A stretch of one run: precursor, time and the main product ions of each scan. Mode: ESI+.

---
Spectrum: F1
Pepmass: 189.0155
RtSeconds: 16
mz_array: [112.113, 115.099, 117.103, 122.925, 144.111, 145.061, 160.046, 171.146, 187.067, 189.015]
intensity_array: [0.063, 0.077, 0.111, 0.095, 0.061, 0.059, 0.052, 0.109, 0.066, 1.000]

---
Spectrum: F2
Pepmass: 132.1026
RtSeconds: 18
mz_array: [86.098, 87.102, 90.057, 132.102]
intensity_array: [1.000, 0.036, 0.052, 0.797]

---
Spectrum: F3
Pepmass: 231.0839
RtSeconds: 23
mz_array: [86.099, 98.981, 100.080, 132.102, 162.975, 171.075, 172.015, 180.988, 222.123, 231.082]
intensity_array: [0.110, 0.092, 0.120, 0.280, 0.164, 0.208, 0.103, 0.115, 0.105, 1.000]

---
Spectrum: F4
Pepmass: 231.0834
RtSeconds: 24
mz_array: [98.979, 100.078, 118.090, 118.145, 132.099, 141.085, 156.105, 175.105, 222.134, 231.087]
intensity_array: [0.091, 0.188, 0.108, 0.099, 0.267, 0.088, 0.111, 0.088, 0.145, 1.000]

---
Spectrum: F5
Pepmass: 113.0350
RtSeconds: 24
mz_array: [88.021, 98.009, 110.017, 113.035]
intensity_array: [0.212, 0.142, 0.077, 1.000]

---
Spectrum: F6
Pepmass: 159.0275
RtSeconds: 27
mz_array: [76.037, 97.970, 101.063, 106.996, 113.963, 116.070, 131.975, 141.115, 142.085, 159.028]
intensity_array: [0.073, 0.079, 0.096, 0.111, 0.163, 0.067, 0.090, 0.070, 0.087, 1.000]

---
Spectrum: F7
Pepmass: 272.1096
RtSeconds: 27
mz_array: [104.071, 109.065, 111.074, 127.079, 137.047, 139.050, 173.092, 216.142, 247.985, 272.107]
intensity_array: [0.169, 0.121, 0.198, 0.155, 0.179, 0.193, 0.164, 0.130, 0.126, 1.000]

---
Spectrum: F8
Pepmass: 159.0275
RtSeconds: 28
mz_array: [97.031, 100.073, 113.965, 114.974, 129.020, 141.960, 143.030, 143.075, 143.120, 159.028]
intensity_array: [0.140, 0.122, 0.323, 0.145, 0.126, 0.271, 0.126, 0.126, 0.164, 1.000]

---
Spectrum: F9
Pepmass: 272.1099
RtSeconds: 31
mz_array: [122.073, 137.046, 148.062, 151.097, 152.089, 159.073, 173.096, 203.993, 209.951, 272.108]
intensity_array: [0.143, 0.173, 0.134, 0.117, 0.121, 0.121, 0.182, 0.134, 0.147, 1.000]

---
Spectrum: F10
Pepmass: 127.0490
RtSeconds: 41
mz_array: [82.067, 83.057, 84.047, 84.964, 97.029, 101.056, 102.972, 110.025, 116.984, 127.050]
intensity_array: [0.068, 0.071, 0.113, 0.094, 0.087, 0.064, 0.059, 0.158, 0.052, 1.000]

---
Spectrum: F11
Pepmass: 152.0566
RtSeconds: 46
mz_array: [99.047, 110.023, 110.978, 127.994, 135.026, 136.014, 136.037, 152.053]
intensity_array: [0.078, 0.109, 0.078, 0.117, 0.098, 0.117, 0.109, 1.000]

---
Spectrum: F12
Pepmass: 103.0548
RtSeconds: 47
mz_array: [84.045, 84.953, 88.024, 103.055]
intensity_array: [0.046, 0.091, 0.140, 1.000]

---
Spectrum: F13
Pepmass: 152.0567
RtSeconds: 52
mz_array: [107.049, 109.893, 114.949, 122.154, 133.104, 134.054, 135.032, 144.073, 150.010, 152.059]
intensity_array: [0.070, 0.059, 0.099, 0.106, 0.081, 0.154, 0.179, 0.051, 0.121, 1.000]

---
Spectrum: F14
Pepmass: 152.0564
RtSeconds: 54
mz_array: [86.949, 108.850, 134.058, 135.030, 136.084, 141.028, 142.957, 152.055]
intensity_array: [0.056, 0.115, 0.059, 0.074, 0.059, 0.077, 0.099, 1.000]

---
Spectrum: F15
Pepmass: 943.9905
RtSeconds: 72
mz_array: [137.047, 147.112, 351.099, 487.992, 539.450, 601.195, 650.058, 851.928, 942.125, 943.994]
intensity_array: [0.075, 0.052, 0.052, 0.058, 0.058, 0.089, 0.066, 0.056, 0.058, 1.000]

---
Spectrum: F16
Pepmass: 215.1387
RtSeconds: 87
mz_array: [116.072, 118.088, 191.043, 191.968, 198.075, 198.111, 199.111, 200.123, 202.144, 215.137]
intensity_array: [0.286, 0.098, 0.046, 0.070, 0.111, 0.351, 0.071, 0.049, 0.080, 1.000]

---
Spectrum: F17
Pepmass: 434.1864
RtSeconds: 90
mz_array: [129.138, 169.101, 219.137, 257.201, 306.126, 323.158, 375.163, 392.176, 432.259, 434.187]
intensity_array: [0.039, 0.067, 0.043, 0.045, 0.045, 0.065, 0.034, 0.048, 0.061, 1.000]

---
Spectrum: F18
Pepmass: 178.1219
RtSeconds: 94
mz_array: [84.082, 86.098, 98.098, 119.053, 130.083, 149.013, 159.074, 163.046, 166.015, 178.121]
intensity_array: [0.067, 0.073, 0.033, 0.060, 0.045, 0.037, 0.035, 0.037, 0.038, 1.000]

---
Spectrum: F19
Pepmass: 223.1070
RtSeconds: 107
mz_array: [86.098, 110.072, 120.082, 121.085, 147.114, 166.086, 167.091, 176.952, 177.102, 223.105]
intensity_array: [0.094, 0.127, 0.891, 0.158, 0.082, 1.000, 0.097, 0.083, 0.257, 0.557]

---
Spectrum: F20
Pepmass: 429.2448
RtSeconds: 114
mz_array: [86.100, 116.071, 132.104, 183.112, 197.096, 211.144, 316.161, 325.165, 427.236, 429.243]
intensity_array: [0.071, 0.078, 0.049, 0.054, 0.058, 0.051, 0.069, 0.049, 0.115, 1.000]

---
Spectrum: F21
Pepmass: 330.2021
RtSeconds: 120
mz_array: [86.098, 116.073, 187.148, 201.093, 205.093, 229.156, 286.171, 328.131, 328.184, 330.199]
intensity_array: [0.914, 0.611, 0.420, 0.506, 0.302, 0.790, 0.283, 0.299, 0.408, 1.000]

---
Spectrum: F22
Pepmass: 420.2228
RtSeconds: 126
mz_array: [86.097, 116.073, 129.100, 130.051, 142.099, 179.033, 277.121, 358.118, 418.206, 420.220]
intensity_array: [0.223, 0.184, 0.178, 0.243, 0.220, 0.186, 0.266, 0.353, 0.288, 1.000]

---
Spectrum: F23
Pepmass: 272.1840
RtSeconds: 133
mz_array: [86.098, 129.099, 160.111, 163.125, 200.092, 225.123, 227.075, 249.132, 253.150, 257.083]
intensity_array: [0.932, 1.000, 0.602, 0.557, 0.580, 0.557, 0.545, 0.545, 0.580, 0.659]

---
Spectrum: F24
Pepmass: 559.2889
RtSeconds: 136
mz_array: [157.076, 175.088, 226.120, 227.102, 243.149, 244.128, 288.172, 444.223, 557.325, 559.288]
intensity_array: [0.265, 0.180, 0.368, 0.281, 0.381, 0.417, 0.546, 0.371, 0.211, 1.000]

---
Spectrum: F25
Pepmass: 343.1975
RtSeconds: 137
mz_array: [129.102, 199.180, 227.176, 229.156, 239.136, 267.131, 309.144, 326.168, 327.171, 343.194]
intensity_array: [0.288, 0.408, 0.285, 0.778, 0.291, 0.282, 0.736, 1.000, 0.387, 0.724]

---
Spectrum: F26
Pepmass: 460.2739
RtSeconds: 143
mz_array: [86.098, 116.072, 156.075, 201.125, 203.100, 215.129, 229.120, 458.199, 458.279, 460.267]
intensity_array: [0.672, 0.332, 0.356, 0.348, 0.447, 0.348, 0.340, 0.410, 0.356, 1.000]

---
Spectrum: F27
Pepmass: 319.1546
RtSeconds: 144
mz_array: [86.099, 110.073, 116.072, 120.079, 129.103, 143.117, 149.060, 157.096, 244.160, 317.184]
intensity_array: [0.409, 0.342, 1.000, 0.315, 0.464, 0.823, 0.525, 0.298, 0.392, 0.337]

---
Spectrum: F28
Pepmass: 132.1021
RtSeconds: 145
mz_array: [86.099, 87.100, 90.945, 113.963, 115.964, 118.039, 122.024, 123.080, 132.104]
intensity_array: [1.000, 0.169, 0.153, 0.165, 0.110, 0.043, 0.161, 0.110, 0.937]

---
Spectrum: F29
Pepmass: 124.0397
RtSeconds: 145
mz_array: [113.963, 124.040]
intensity_array: [0.040, 1.000]

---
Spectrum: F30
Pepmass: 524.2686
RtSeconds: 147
mz_array: [116.073, 229.153, 279.132, 317.198, 381.206, 409.213, 498.723, 522.264, 522.304, 524.272]
intensity_array: [0.312, 0.340, 0.421, 0.397, 0.579, 0.620, 0.308, 0.352, 0.340, 1.000]

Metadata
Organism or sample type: Mus musculus
Mass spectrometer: maXis
Extract: ethanol-water (9:1)
Time: 5 months
Strain: FVB
Treatment: high-fat diet
Material: feces
Method: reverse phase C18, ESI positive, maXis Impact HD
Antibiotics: none
Health: NASH driven HCC, TGFbRflox/flox
Title: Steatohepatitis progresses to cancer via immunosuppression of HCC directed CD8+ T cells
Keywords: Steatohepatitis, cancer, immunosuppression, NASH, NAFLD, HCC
